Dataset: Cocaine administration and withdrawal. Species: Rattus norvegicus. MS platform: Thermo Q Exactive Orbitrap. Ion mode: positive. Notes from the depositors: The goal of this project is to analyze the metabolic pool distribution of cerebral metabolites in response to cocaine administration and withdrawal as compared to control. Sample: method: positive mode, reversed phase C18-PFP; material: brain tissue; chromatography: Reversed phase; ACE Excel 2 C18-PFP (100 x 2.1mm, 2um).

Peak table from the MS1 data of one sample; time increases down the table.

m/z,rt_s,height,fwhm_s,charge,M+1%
569.2,329,5.9e4,4,-,-
570.3,329,5.0e4,4,-,-
281.3,329,5.0e4,4,-,-
793.4,329,3.3e4,7,-,-
564.2,330,1.4e5,2,1,36
96.4,330,6.8e4,2,-,-
272.3,330,5.7e4,2,-,-
264.3,330,4.2e4,2,-,-
589.4,330,3.3e4,4,-,-
827.5,330,4.8e4,10,-,-
492.4,330,4.5e4,4,-,-
724.5,330,3.9e4,2,-,-
511.5,330,3.5e4,4,-,-
998.8,330,3.3e4,4,-,-
517.8,330,3.2e4,6,-,-
726.7,330,9.8e4,3,-,-
616.3,330,5.7e4,3,-,-
683.4,330,3.5e4,8,-,-
294.3,331,1.2e5,2,-,-
299.3,331,7.6e4,2,-,-
607.5,331,6.5e4,2,-,-
277.3,331,4.9e4,2,-,-
295.3,331,4.6e4,2,-,-
428.3,331,4.0e4,4,-,-
661.3,331,9.0e4,5,1,59
331.2,331,4.7e4,2,-,-
293.4,331,3.9e4,3,-,-
314.2,331,3.2e4,6,-,-
96.9,332,1.1e5,3,-,-
333.1,332,5.7e4,3,-,-
851.6,332,3.5e4,4,-,-
587.4,332,3.2e4,4,-,-
345.5,332,1.2e5,2,-,-
544.4,332,1.1e5,2,-,-
329.2,332,1.1e5,2,-,-
332.1,332,1.1e5,4,-,-
479.5,332,9.0e4,2,-,-
664.4,332,8.9e4,2,-,-
395.5,332,8.7e4,2,-,-
641.6,332,8.6e4,4,-,-
663.4,332,8.5e4,4,-,-
199.0,332,7.4e4,5,-,-
419.5,332,6.6e4,2,-,-
828.6,332,5.8e4,2,1,74
678.2,332,5.2e4,2,-,-
493.3,332,4.4e4,5,-,-
537.9,332,4.3e4,7,1,40
543.6,332,4.2e4,2,-,-
311.3,332,4.0e4,4,-,-
424.2,332,3.9e4,3,-,-
882.4,332,3.7e4,4,-,-
612.4,332,3.5e4,5,-,-
704.7,332,3.4e4,6,-,-
683.2,332,3.3e4,5,-,-
425.4,333,1.4e5,2,1,34
680.1,333,1.2e5,4,-,-
315.1,333,7.6e4,2,-,-
256.9,333,6.1e4,11,-,-
728.5,333,5.6e4,2,1,52
476.4,333,4.9e4,3,-,-
403.4,333,4.6e4,4,-,-
976.1,333,4.5e4,3,-,-
974.7,333,4.3e4,2,1,70
334.2,333,3.9e4,8,-,-
512.3,333,3.9e4,6,-,-
453.2,333,3.6e4,4,-,-
328.1,333,3.5e4,4,-,-
600.3,333,3.4e4,3,-,-
494.1,333,3.2e4,4,-,-
454.2,333,1.4e5,2,1,45
292.2,333,4.1e4,4,-,-
495.6,333,3.3e4,5,-,-
468.3,333,3.2e4,5,-,-
895.4,333,3.2e4,4,-,-
907.2,333,4.7e4,6,-,-
776.0,333,4.0e4,8,-,-
777.2,334,1.5e5,2,-,-
330.1,334,6.9e4,5,-,-
447.4,334,4.1e4,3,-,-
305.4,334,3.5e4,4,-,-
442.1,334,1.1e5,2,1,39
665.5,334,5.0e4,3,-,-
639.4,334,4.3e4,8,-,-
605.9,334,3.4e4,3,-,-
776.4,334,3.3e4,5,-,-
270.4,334,8.3e4,2,-,-
844.5,334,5.6e4,2,1,75
753.1,334,4.0e4,2,-,-
411.2,334,4.0e4,4,-,-
754.0,334,3.7e4,4,-,-
160.4,334,3.7e4,9,-,-
827.2,334,3.2e4,2,-,-
843.7,334,3.2e4,3,-,-
615.5,335,1.1e5,2,-,-
317.3,335,3.8e4,3,-,-
640.5,335,3.7e4,11,-,-
887.0,335,3.5e4,5,-,-
982.3,335,3.4e4,4,-,-
633.8,335,3.1e4,3,-,-
731.1,335,1.5e5,1,-,-
576.5,335,1.3e5,3,-,-
636.1,335,1.0e5,3,1,51
638.2,335,8.4e4,2,-,-
677.6,335,7.9e4,2,-,-
729.2,335,7.9e4,1,-,-
692.5,335,5.0e4,2,1,67
645.3,335,3.7e4,9,-,-
96.9,336,1.4e5,2,-,-
731.8,336,5.8e4,3,-,-
906.2,336,4.8e4,4,-,-
295.5,336,4.3e4,3,-,-
881.6,336,4.1e4,4,-,-
550.9,336,3.1e4,4,-,-
335.3,336,8.8e4,3,1,32
421.6,336,7.4e4,3,-,-
405.4,336,4.3e4,3,-,-
105.1,336,4.1e4,6,-,-
780.9,336,3.8e4,4,-,-
642.1,336,8.3e4,4,-,-
612.1,336,7.2e4,2,-,-
611.4,336,6.9e4,9,-,-
618.6,336,5.9e4,2,1,59
387.2,336,4.6e4,2,-,-
723.4,336,4.0e4,7,1,47
504.3,336,3.9e4,6,-,-
489.3,336,3.6e4,2,-,-
607.5,337,6.7e4,9,-,-
365.3,337,6.0e4,3,-,-
905.6,337,4.9e4,5,-,-
434.3,337,4.1e4,4,-,-
717.6,337,3.7e4,4,-,-
364.3,337,3.5e4,7,-,-
623.4,337,3.3e4,3,-,-
486.2,337,3.2e4,5,-,-
360.1,337,8.9e4,3,-,-
165.0,337,4.9e4,7,-,-
604.4,337,4.5e4,6,-,-
271.3,337,4.5e4,2,-,-
614.0,337,4.1e4,3,-,-
445.4,337,3.5e4,4,-,-
366.3,337,3.4e4,3,-,-
532.4,337,3.2e4,9,-,-
449.5,338,5.0e4,9,-,-
542.2,338,4.0e4,7,-,-
560.2,338,3.2e4,6,-,-
439.3,338,6.5e4,2,1,47
484.4,338,4.2e4,4,-,-
282.5,338,8.2e4,3,-,-
256.4,338,5.6e4,3,-,-
908.7,338,3.2e4,7,-,-
658.7,339,4.1e4,2,-,-
283.3,339,4.1e4,6,-,-
553.3,339,3.8e4,2,-,-
537.2,339,3.6e4,6,-,-
383.4,339,3.2e4,2,-,-
329.3,339,1.1e5,2,-,-
648.4,339,1.1e5,7,-,-
760.5,339,9.5e4,6,1,62
343.0,339,8.3e4,4,-,-
790.6,339,7.7e4,5,1,46
344.2,339,6.2e4,4,-,-
881.8,339,5.4e4,5,-,-
876.4,339,5.3e4,7,-,-
874.6,339,5.3e4,1,-,-
345.2,339,4.9e4,5,-,-
657.4,339,4.8e4,4,-,-
393.3,339,3.8e4,3,-,-
864.7,339,3.8e4,8,1,76
568.4,339,3.6e4,13,-,-
811.6,340,1.5e5,3,-,-
647.7,340,9.9e4,2,-,-
789.5,340,9.0e4,9,-,-
754.5,340,7.9e4,3,1,46
565.4,340,7.1e4,3,-,-
255.3,340,6.7e4,2,-,-
451.3,340,6.5e4,10,-,-
547.4,340,5.9e4,3,1,55
562.3,340,5.9e4,2,-,-
690.3,340,5.9e4,5,-,-
603.5,340,5.1e4,2,-,-
299.3,340,5.0e4,2,-,-
342.3,340,5.0e4,2,-,-
903.6,340,4.5e4,4,-,-
817.6,340,3.8e4,4,-,-
887.7,340,3.6e4,7,-,-
576.3,340,3.6e4,4,-,-
464.4,340,3.6e4,7,-,-
575.3,340,3.5e4,2,-,-
382.5,340,3.4e4,4,-,-
573.2,340,3.2e4,4,-,-
552.8,340,7.7e4,2,-,-
460.4,340,7.6e4,2,-,-
826.1,340,5.7e4,2,-,-
571.5,340,5.6e4,3,-,-
336.6,340,5.3e4,2,-,-
341.2,340,5.0e4,5,-,-
564.4,340,5.0e4,4,-,-
835.8,340,5.0e4,3,-,-
546.4,340,4.8e4,2,-,-
823.0,340,4.7e4,5,-,-
